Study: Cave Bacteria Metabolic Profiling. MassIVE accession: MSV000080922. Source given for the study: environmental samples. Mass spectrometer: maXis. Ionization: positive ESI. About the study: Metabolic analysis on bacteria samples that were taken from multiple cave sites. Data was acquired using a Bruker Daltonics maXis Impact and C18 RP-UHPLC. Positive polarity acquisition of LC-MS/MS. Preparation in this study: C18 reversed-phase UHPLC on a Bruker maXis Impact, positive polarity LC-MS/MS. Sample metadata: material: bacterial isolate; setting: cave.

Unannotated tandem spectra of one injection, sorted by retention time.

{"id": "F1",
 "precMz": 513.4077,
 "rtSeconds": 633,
 "masses": [513.409, 511.430, 511.306, 470.791, 469.368, 467.992, 407.112, 373.224, 365.359, 353.171, 347.020, 344.226, 327.237, 318.121, 312.309, 311.291, 307.969, 289.105, 287.181, 283.262, 283.091, 257.191, 256.264, 250.181, 247.125, 212.210, 197.124, 181.945, 180.067, 170.962, 156.014, 147.115, 146.061, 132.098, 118.091, 111.095],
 "heights": [999, 48, 99, 48, 75, 56, 54, 65, 60, 52, 47, 51, 58, 51, 68, 50, 54, 64, 78, 136, 46, 47, 125, 51, 52, 56, 46, 122, 58, 55, 60, 50, 52, 50, 58, 66]}

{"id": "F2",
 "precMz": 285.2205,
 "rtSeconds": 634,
 "masses": [285.220, 283.206, 244.887, 243.882, 239.880, 238.879, 235.897, 233.896, 232.870, 230.867, 230.162, 229.163, 228.892, 220.867, 217.883, 217.156, 216.885, 215.887, 215.182, 212.878, 210.882, 204.862, 201.129, 194.866, 192.873, 189.130, 187.150, 177.124, 176.888, 173.130, 167.870, 163.115, 143.086, 134.111, 115.964, 99.972],
 "heights": [999, 209, 169, 205, 205, 464, 176, 403, 284, 247, 194, 186, 171, 418, 240, 280, 238, 178, 215, 311, 393, 178, 372, 234, 621, 190, 215, 230, 178, 259, 169, 186, 240, 199, 259, 163]}

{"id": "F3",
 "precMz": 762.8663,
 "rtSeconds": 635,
 "masses": [738.490, 737.501, 699.965, 681.451, 621.417, 612.899, 611.401, 583.880, 583.387, 582.881, 554.862, 554.372, 526.260, 525.852, 525.349, 506.360, 505.324, 467.306, 447.288, 438.787, 429.167, 427.132, 409.268, 390.253, 389.242, 380.238, 371.191, 351.221, 315.194, 271.971, 248.161, 186.120, 157.097, 117.092, 116.080, 113.133],
 "heights": [392, 575, 342, 397, 502, 356, 415, 374, 465, 347, 520, 999, 347, 588, 789, 497, 598, 725, 570, 347, 356, 333, 753, 420, 488, 347, 347, 356, 338, 333, 347, 529, 374, 739, 479, 401]}

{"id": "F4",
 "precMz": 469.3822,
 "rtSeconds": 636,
 "masses": [469.385, 467.551, 429.955, 425.376, 413.380, 411.322, 399.074, 365.294, 361.861, 345.182, 342.274, 341.163, 339.180, 317.980, 304.195, 301.173, 293.207, 287.173, 276.094, 259.100, 242.977, 231.951, 215.136, 213.043, 209.060, 195.095, 190.006, 189.002, 185.006, 183.094, 174.993, 171.001, 165.162, 133.101, 121.082, 93.993],
 "heights": [999, 96, 51, 50, 53, 64, 51, 53, 49, 51, 65, 70, 74, 56, 63, 50, 58, 65, 54, 51, 51, 67, 54, 56, 54, 51, 60, 58, 54, 60, 75, 49, 50, 51, 56, 52]}

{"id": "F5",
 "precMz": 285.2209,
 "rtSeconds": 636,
 "masses": [285.220, 238.878, 234.907, 233.899, 231.172, 230.874, 228.895, 222.863, 221.870, 220.871, 217.884, 217.161, 216.890, 215.888, 213.164, 212.878, 210.882, 202.868, 201.131, 200.890, 194.870, 192.874, 185.132, 183.124, 177.125, 176.854, 169.104, 161.131, 135.114, 133.975, 133.102, 121.066, 118.966, 116.971, 116.106, 115.965],
 "heights": [387, 223, 157, 255, 137, 261, 289, 147, 165, 432, 170, 159, 160, 999, 145, 316, 515, 272, 147, 159, 209, 481, 157, 137, 235, 151, 144, 140, 131, 255, 174, 142, 287, 156, 133, 452]}

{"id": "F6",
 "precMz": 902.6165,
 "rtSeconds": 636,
 "masses": [902.619, 900.888, 853.571, 805.813, 795.544, 738.495, 737.495, 679.453, 623.458, 621.410, 619.409, 564.385, 563.374, 545.351, 506.432, 505.342, 503.317, 447.291, 418.203, 389.250, 331.220, 302.195, 273.185, 256.073, 244.159, 235.158, 215.146, 206.144, 190.902, 186.122, 175.132, 157.129, 157.100, 144.900, 117.092, 99.085],
 "heights": [999, 51, 49, 39, 58, 58, 72, 78, 41, 91, 41, 72, 62, 52, 51, 92, 38, 110, 38, 56, 38, 41, 50, 38, 38, 42, 72, 39, 52, 143, 51, 41, 38, 46, 80, 46]}

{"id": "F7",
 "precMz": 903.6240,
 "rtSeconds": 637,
 "masses": [903.620, 902.108, 901.939, 901.615, 901.445, 895.539, 796.535, 795.544, 738.506, 737.505, 735.487, 679.451, 621.410, 564.377, 563.377, 505.335, 448.296, 447.289, 429.358, 429.296, 389.250, 360.240, 351.239, 332.131, 327.226, 313.191, 302.191, 215.140, 206.141, 197.119, 187.132, 186.121, 175.133, 118.097, 117.088, 99.079],
 "heights": [999, 161, 48, 53, 49, 44, 59, 57, 52, 132, 52, 45, 83, 48, 63, 109, 52, 53, 60, 46, 119, 47, 46, 53, 48, 62, 46, 54, 62, 43, 46, 126, 179, 53, 59, 47]}

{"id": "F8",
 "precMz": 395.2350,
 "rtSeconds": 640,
 "masses": [395.238, 391.420, 349.234, 349.160, 322.246, 315.150, 303.225, 284.095, 273.061, 265.125, 257.102, 257.070, 229.082, 213.048, 203.024, 200.202, 199.029, 197.066, 191.999, 189.007, 187.025, 185.106, 183.054, 181.052, 177.006, 173.013, 158.994, 157.989, 155.035, 151.010, 134.103, 116.975, 115.962, 99.080, 98.959, 81.009],
 "heights": [938, 431, 999, 452, 458, 458, 520, 500, 664, 431, 452, 424, 431, 438, 589, 438, 520, 493, 479, 835, 760, 561, 465, 691, 794, 520, 568, 520, 479, 438, 458, 452, 479, 493, 698, 493]}

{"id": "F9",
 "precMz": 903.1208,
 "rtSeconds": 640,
 "masses": [903.124, 901.616, 854.578, 853.581, 795.538, 738.503, 737.494, 680.466, 679.453, 621.415, 564.382, 563.374, 561.369, 506.329, 505.333, 503.318, 448.298, 447.291, 445.272, 390.259, 389.250, 371.237, 331.204, 313.199, 273.189, 251.186, 244.169, 233.175, 215.172, 186.124, 175.134, 157.121, 157.101, 117.091, 117.029, 115.074],
 "heights": [999, 60, 25, 24, 43, 28, 57, 35, 69, 54, 34, 65, 23, 26, 66, 23, 27, 76, 21, 27, 54, 19, 26, 24, 30, 20, 26, 40, 21, 67, 56, 25, 35, 43, 18, 21]}

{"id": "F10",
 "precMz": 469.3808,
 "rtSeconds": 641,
 "masses": [469.385, 454.401, 359.196, 341.187, 315.200, 311.169, 305.122, 287.169, 282.974, 269.157, 268.922, 245.877, 240.049, 237.142, 234.915, 229.169, 228.069, 211.140, 209.078, 203.105, 195.062, 193.156, 191.106, 191.005, 187.007, 184.987, 183.113, 170.105, 167.009, 164.042, 154.084, 141.180, 124.088, 88.077, 86.097, 84.046],
 "heights": [999, 51, 43, 50, 50, 44, 46, 80, 43, 55, 56, 52, 41, 44, 42, 45, 44, 43, 66, 44, 41, 44, 45, 57, 87, 43, 50, 42, 49, 44, 56, 52, 41, 61, 41, 48]}

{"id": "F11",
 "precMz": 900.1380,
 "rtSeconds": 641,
 "masses": [854.596, 853.595, 796.541, 795.535, 793.533, 738.500, 737.500, 735.478, 680.457, 679.458, 621.414, 619.394, 564.368, 563.377, 561.361, 506.336, 505.331, 448.303, 447.291, 429.278, 390.253, 389.253, 371.245, 331.212, 313.200, 302.712, 273.188, 244.168, 233.174, 186.124, 177.119, 175.133, 159.136, 157.122, 157.102, 117.092],
 "heights": [372, 302, 203, 472, 221, 215, 364, 254, 232, 525, 440, 225, 223, 724, 199, 211, 846, 194, 999, 217, 238, 379, 296, 277, 221, 192, 372, 283, 575, 573, 248, 463, 238, 410, 246, 954]}

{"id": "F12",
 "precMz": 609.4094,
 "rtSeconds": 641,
 "masses": [609.410, 606.502, 605.885, 597.309, 584.154, 567.432, 563.378, 505.336, 502.308, 467.302, 466.291, 464.310, 458.806, 429.268, 409.772, 389.250, 380.243, 355.207, 351.229, 337.103, 327.230, 319.676, 313.194, 294.143, 293.145, 267.067, 264.261, 255.161, 248.161, 233.100, 219.075, 182.911, 174.069, 115.074, 112.087, 79.058],
 "heights": [999, 115, 86, 101, 94, 86, 171, 131, 88, 163, 102, 92, 102, 91, 122, 192, 107, 89, 125, 96, 157, 85, 157, 92, 95, 94, 98, 86, 91, 101, 91, 85, 94, 101, 115, 122]}
